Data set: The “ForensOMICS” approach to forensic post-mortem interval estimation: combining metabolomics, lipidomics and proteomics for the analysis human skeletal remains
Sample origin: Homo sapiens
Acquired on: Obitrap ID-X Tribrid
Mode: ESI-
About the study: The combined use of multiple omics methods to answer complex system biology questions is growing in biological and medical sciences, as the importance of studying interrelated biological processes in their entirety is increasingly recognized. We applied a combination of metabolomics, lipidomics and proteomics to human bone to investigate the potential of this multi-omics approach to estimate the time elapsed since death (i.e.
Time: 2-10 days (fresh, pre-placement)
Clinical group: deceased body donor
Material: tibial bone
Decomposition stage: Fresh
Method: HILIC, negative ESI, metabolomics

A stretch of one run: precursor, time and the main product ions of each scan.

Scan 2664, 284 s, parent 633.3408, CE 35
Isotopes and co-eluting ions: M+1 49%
mz,intensity
90.054,726
94.934,784
207.236,855
310.710,830
496.365,999
525.360,825
585.881,821
624.384,938
627.941,972

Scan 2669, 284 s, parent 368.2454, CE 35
mz,intensity
61.037,109
76.893,119
127.971,136
141.874,130
159.162,140
188.219,132
199.044,249
224.076,551
266.014,192
268.067,193
279.997,142
296.097,262
324.092,999

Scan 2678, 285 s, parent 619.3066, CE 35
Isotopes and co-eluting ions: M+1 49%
mz,intensity
81.105,788
81.112,823
105.038,829
105.046,813
127.954,816
168.055,800
169.927,857
257.302,836
278.914,999
282.737,972
288.158,813
357.324,925

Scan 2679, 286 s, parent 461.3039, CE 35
mz,intensity
105.042,41
143.015,40
391.319,42
461.304,999

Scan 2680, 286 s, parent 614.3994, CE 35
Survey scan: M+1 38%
mz,intensity
98.022,863
215.883,837
233.231,999
362.422,841
507.053,946

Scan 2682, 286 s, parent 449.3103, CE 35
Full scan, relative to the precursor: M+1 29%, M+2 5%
mz,intensity
118.960,743
246.884,999
334.182,787
445.184,863

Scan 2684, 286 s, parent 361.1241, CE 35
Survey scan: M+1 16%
mz,intensity
61.988,999
87.418,89
97.567,84
99.679,80
113.250,79
122.529,114
132.625,77
133.497,73
161.870,78
173.404,537
184.192,89

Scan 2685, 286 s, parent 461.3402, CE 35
mz,intensity
178.062,232
276.929,239
285.895,244
409.410,268
461.338,999

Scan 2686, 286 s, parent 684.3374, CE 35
mz,intensity
105.001,322
112.985,999
149.928,321
172.857,325
182.221,308
366.974,317
506.322,680
638.417,581

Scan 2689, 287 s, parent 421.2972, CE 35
mz,intensity
89.024,999
89.869,250
104.982,328
104.986,335
148.956,557
226.050,279
357.282,447
411.166,272

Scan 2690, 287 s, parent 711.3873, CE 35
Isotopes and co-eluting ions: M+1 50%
mz,intensity
100.933,491
104.018,343
115.921,323
158.976,999
176.839,275
254.931,287
408.760,294
417.168,312
470.688,321

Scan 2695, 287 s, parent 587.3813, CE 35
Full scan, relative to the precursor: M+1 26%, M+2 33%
mz,intensity
75.946,127
82.578,116
173.400,351
173.409,999
193.537,139
203.651,127
214.965,125
232.443,121
254.917,149
307.404,127

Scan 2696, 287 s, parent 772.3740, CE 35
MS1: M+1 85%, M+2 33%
mz,intensity
100.933,338
115.920,282
121.982,211
127.166,207
130.996,260
158.975,873
196.150,286
258.747,280
285.273,306
361.698,340
462.284,488
594.382,818
726.478,999

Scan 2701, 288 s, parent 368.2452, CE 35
mz,intensity
183.049,181
199.045,288
220.073,165
224.076,625
296.097,761
324.092,999

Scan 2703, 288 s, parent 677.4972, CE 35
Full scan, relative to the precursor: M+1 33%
mz,intensity
84.971,841
103.069,883
149.048,810
162.966,812
192.230,999
289.122,860
507.712,853
578.349,824
668.331,811

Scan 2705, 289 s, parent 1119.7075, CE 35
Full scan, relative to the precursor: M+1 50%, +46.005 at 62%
mz,intensity
105.913,288
105.957,269
189.772,385
219.873,395
229.984,513
241.117,420
338.254,423
355.190,422
361.014,542
371.238,429
479.274,425
714.611,515
795.127,634
856.999,470
1119.714,999

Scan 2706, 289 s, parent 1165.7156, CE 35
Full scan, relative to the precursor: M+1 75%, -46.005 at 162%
mz,intensity
192.973,393
219.847,372
315.901,477
325.107,470
461.113,483
536.337,528
815.508,575
1165.712,999

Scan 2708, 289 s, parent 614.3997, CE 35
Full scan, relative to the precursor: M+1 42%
mz,intensity
79.903,719
91.110,802
105.049,988
560.964,999
575.491,993

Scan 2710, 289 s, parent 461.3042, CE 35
mz,intensity
168.075,60
178.063,75
186.021,53
204.972,58
372.686,54
390.093,61
446.339,65
461.304,999

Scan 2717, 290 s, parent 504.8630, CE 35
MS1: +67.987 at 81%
mz,intensity
70.009,467
70.975,408
85.018,447
139.073,464
164.926,999
174.956,671
217.048,502
247.073,475
329.121,462
333.681,435
351.815,450

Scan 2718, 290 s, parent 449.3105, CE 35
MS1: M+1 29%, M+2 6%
mz,intensity
74.790,206
94.063,201
147.278,203
147.286,216
147.295,322
147.304,447
147.314,999
147.323,433
147.332,320
147.341,237
166.917,230
173.401,778
173.411,797

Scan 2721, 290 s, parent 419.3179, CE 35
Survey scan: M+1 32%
mz,intensity
89.024,999
148.956,207
254.135,195
284.929,213
357.283,454
375.271,414

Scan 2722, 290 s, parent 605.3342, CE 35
mz,intensity
100.933,999
115.920,402
131.069,164
158.975,851
210.137,172
274.064,178
279.230,202
306.759,153
460.946,183

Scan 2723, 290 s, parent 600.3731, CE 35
mz,intensity
75.911,730
77.991,759
89.004,654
143.033,669
160.129,671
183.879,712
262.987,767
285.734,789
387.735,820
396.848,859
442.839,999
554.367,813

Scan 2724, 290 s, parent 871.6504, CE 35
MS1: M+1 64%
mz,intensity
95.067,70
98.987,67
107.082,67
114.893,74
115.902,66
168.042,160
285.728,105
327.666,140
435.411,105
522.635,117
648.011,129
811.629,999

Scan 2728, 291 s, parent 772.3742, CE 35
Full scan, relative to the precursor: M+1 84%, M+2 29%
mz,intensity
90.069,203
100.933,380
112.956,246
115.920,728
128.962,311
158.975,923
169.803,387
291.364,426
462.287,563
496.810,472
580.927,413
594.381,999
714.682,476
726.478,842

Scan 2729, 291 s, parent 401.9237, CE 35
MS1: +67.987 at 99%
mz,intensity
129.975,999
197.094,552
207.192,507
210.974,455
250.733,417
269.987,552
339.795,495
390.201,543

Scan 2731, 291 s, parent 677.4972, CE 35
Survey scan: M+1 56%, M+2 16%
mz,intensity
104.986,843
128.046,715
139.054,734
172.138,826
332.852,835
372.778,999

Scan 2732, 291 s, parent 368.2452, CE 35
mz,intensity
89.952,141
179.018,169
199.044,422
224.076,441
296.097,360
299.342,157
324.092,999

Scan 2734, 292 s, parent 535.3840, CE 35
mz,intensity
89.024,999
100.933,512
106.944,434
214.857,415
265.893,357
287.224,401
289.892,353
320.073,365
386.995,407
421.418,501
492.924,386
